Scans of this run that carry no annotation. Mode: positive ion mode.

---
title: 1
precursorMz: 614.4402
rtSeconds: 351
mass_to_charge: [502.532, 333.313, 459.543, 503.534, 331.294, 390.364, 150.195, 612.710, 504.545, 212.212]
rel_int: [100, 57, 47, 42, 28, 24, 21, 21, 21, 20]

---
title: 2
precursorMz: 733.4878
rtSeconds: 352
mass_to_charge: [673.757, 561.579, 279.209, 731.866, 449.411, 674.756, 621.627, 562.592, 305.307, 672.755]
rel_int: [100, 87, 82, 58, 52, 51, 38, 31, 30, 24]

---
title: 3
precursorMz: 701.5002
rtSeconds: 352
mass_to_charge: [699.788, 417.407, 669.759, 419.420, 445.451, 589.628, 407.458, 528.555, 320.284, 261.258]
rel_int: [100, 90, 77, 64, 57, 57, 46, 46, 44, 41]

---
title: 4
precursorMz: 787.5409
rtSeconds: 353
mass_to_charge: [727.839, 705.845, 728.839, 615.664, 616.663, 150.194, 785.903, 277.276, 361.361, 193.217]
rel_int: [100, 32, 32, 27, 23, 21, 18, 16, 16, 14]

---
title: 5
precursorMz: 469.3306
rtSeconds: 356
mass_to_charge: [467.333, 329.136, 466.375, 465.299, 222.907, 429.312, 330.136, 357.203]
rel_int: [100, 28, 10, 9, 8, 7, 7, 6]

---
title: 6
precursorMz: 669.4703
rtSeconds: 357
mass_to_charge: [666.414, 667.409, 665.412, 552.288, 561.290, 385.156, 553.292, 431.161, 664.399, 508.318]
rel_int: [100, 52, 22, 18, 15, 14, 13, 13, 11, 10]

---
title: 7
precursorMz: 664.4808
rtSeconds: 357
mass_to_charge: [662.426, 552.299, 550.309, 278.110, 661.397, 324.109, 553.296, 440.180, 551.301, 150.113]
rel_int: [100, 78, 66, 39, 34, 29, 20, 17, 15, 15]

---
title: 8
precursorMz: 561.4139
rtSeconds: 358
mass_to_charge: [559.348, 497.323, 501.333, 150.111, 275.122, 450.251, 495.324, 558.424, 543.364, 558.297]
rel_int: [100, 57, 53, 36, 35, 32, 26, 25, 25, 24]

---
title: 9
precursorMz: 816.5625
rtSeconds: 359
mass_to_charge: [756.456, 759.417, 644.343, 814.460, 323.079, 305.069, 532.224, 757.461, 362.117, 647.300]
rel_int: [100, 95, 67, 65, 58, 53, 43, 41, 33, 29]

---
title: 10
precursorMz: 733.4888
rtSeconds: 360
mass_to_charge: [673.393, 561.282, 279.060, 674.401, 621.299, 730.447, 297.066, 449.167, 731.452, 562.284]
rel_int: [100, 62, 53, 47, 39, 32, 30, 23, 23, 22]

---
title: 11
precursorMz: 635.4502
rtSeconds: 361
mass_to_charge: [633.373, 521.252, 523.271, 522.254, 524.270, 409.140, 579.324, 632.380, 411.156, 465.196]
rel_int: [100, 39, 35, 15, 14, 10, 5, 4, 4, 3]

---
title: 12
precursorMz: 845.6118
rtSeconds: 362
mass_to_charge: [279.060, 785.507, 561.278, 673.397, 297.067, 733.405, 786.508, 674.398, 261.051, 150.112]
rel_int: [100, 64, 58, 56, 52, 40, 38, 37, 30, 25]

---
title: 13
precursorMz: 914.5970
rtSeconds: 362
mass_to_charge: [854.486, 856.497, 855.493, 682.355, 857.504, 332.152, 378.152, 372.144, 354.138, 400.133]
rel_int: [100, 100, 75, 64, 59, 59, 59, 58, 53, 52]

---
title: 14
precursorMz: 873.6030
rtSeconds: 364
mass_to_charge: [813.452, 341.103, 871.537]
rel_int: [100, 82, 82]

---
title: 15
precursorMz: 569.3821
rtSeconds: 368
mass_to_charge: [401.370, 566.651, 566.859, 567.144, 402.390, 329.319]
rel_int: [100, 28, 26, 17, 17, 15]

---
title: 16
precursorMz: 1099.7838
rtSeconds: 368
mass_to_charge: [313.319, 553.630, 554.635, 314.324, 569.630, 555.636, 263.315, 315.318, 570.635, 556.628]
rel_int: [100, 95, 35, 16, 12, 7, 6, 6, 5, 2]

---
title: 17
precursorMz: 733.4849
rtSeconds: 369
mass_to_charge: [477.525, 391.453, 730.845, 731.850, 294.263, 279.211, 239.197, 673.759, 478.532, 674.761]
rel_int: [100, 98, 69, 65, 57, 52, 49, 41, 40, 40]

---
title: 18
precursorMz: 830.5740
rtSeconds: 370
mass_to_charge: [770.890, 658.714, 598.668, 334.313, 828.925, 771.892, 288.286, 486.491, 710.844, 768.871]
rel_int: [100, 72, 68, 65, 65, 53, 48, 47, 47, 32]

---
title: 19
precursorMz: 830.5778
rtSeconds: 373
mass_to_charge: [770.885, 828.915, 334.310, 277.224, 768.864, 295.243, 486.491, 598.659, 771.874, 658.708]
rel_int: [100, 69, 51, 49, 49, 47, 43, 37, 36, 34]

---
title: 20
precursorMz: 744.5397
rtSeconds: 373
mass_to_charge: [687.774, 251.199, 269.219, 575.599, 684.808, 572.636, 742.840, 515.554, 205.175, 460.462]
rel_int: [100, 72, 58, 46, 42, 38, 38, 30, 29, 25]

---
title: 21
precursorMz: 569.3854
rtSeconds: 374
mass_to_charge: [566.621, 567.666, 402.373, 391.446, 311.333, 566.793, 430.504, 525.690, 401.358]
rel_int: [100, 83, 48, 47, 35, 33, 32, 32, 31]

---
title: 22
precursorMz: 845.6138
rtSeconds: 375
mass_to_charge: [842.936, 279.207, 843.944, 610.665, 346.313, 782.887, 297.226, 300.287, 785.924, 783.894]
rel_int: [100, 81, 77, 40, 39, 38, 37, 32, 31, 28]

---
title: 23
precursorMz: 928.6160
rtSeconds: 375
mass_to_charge: [868.964, 869.983, 326.315, 390.357, 344.335, 372.339, 636.689, 696.743, 756.790, 870.988]
rel_int: [100, 100, 88, 76, 70, 66, 54, 52, 47, 44]

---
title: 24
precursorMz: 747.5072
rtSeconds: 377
mass_to_charge: [744.696, 251.146, 745.696, 572.508, 684.665, 687.624, 269.161, 632.548, 685.663, 575.473]
rel_int: [100, 88, 79, 33, 32, 29, 23, 23, 21, 20]

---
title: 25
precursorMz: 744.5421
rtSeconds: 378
mass_to_charge: [251.147, 684.661, 572.509, 742.680, 632.544, 685.662, 687.623, 633.550, 308.215, 269.160]
rel_int: [100, 66, 56, 49, 47, 31, 30, 25, 24, 24]

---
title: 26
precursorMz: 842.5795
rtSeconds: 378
mass_to_charge: [782.718, 346.239, 300.223, 610.535, 318.238, 670.571, 498.387, 783.725, 282.209, 272.223]
rel_int: [100, 94, 63, 56, 55, 54, 52, 52, 42, 35]

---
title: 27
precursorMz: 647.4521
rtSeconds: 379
mass_to_charge: [645.607, 587.549, 475.401, 535.437, 588.555, 333.238, 536.438, 589.562, 150.160, 537.448]
rel_int: [100, 74, 49, 49, 29, 26, 24, 20, 20, 17]

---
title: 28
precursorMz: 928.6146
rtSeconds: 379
mass_to_charge: [869.795, 326.246, 870.803, 390.272, 868.781, 308.236, 372.261, 809.764, 349.245, 303.234]
rel_int: [100, 69, 58, 54, 42, 41, 41, 40, 39, 35]

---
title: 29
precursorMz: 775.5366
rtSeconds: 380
mass_to_charge: [150.160, 136.140, 773.718, 663.545, 645.557, 701.612, 646.534, 715.702, 551.410, 478.326]
rel_int: [100, 73, 72, 64, 40, 31, 30, 25, 24, 22]

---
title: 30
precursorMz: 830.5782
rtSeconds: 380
mass_to_charge: [277.168, 828.735, 295.177, 717.612, 827.757, 150.159, 259.153, 718.609, 768.694, 571.480]
rel_int: [100, 97, 90, 50, 48, 47, 42, 35, 35, 34]

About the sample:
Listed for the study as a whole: unidentified soil organisms, unidentified plant colonizing microorganisms
MS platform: micrOTOF-Q II
Study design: A tomato plant grown in a garden was swabbed with ethyl acetate soaked swabs at stems, branches, leaves and surrounding soil.
Preparation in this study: Swabs soaked in ethyl acetate used to sample plant surfaces and soil; extracts analysed by LC-MS on a micrOTOF-Q II.
Extract: ethyl acetate
Material: leaf swab
Data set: Tomato Plant 3D Swabs with controls
Repository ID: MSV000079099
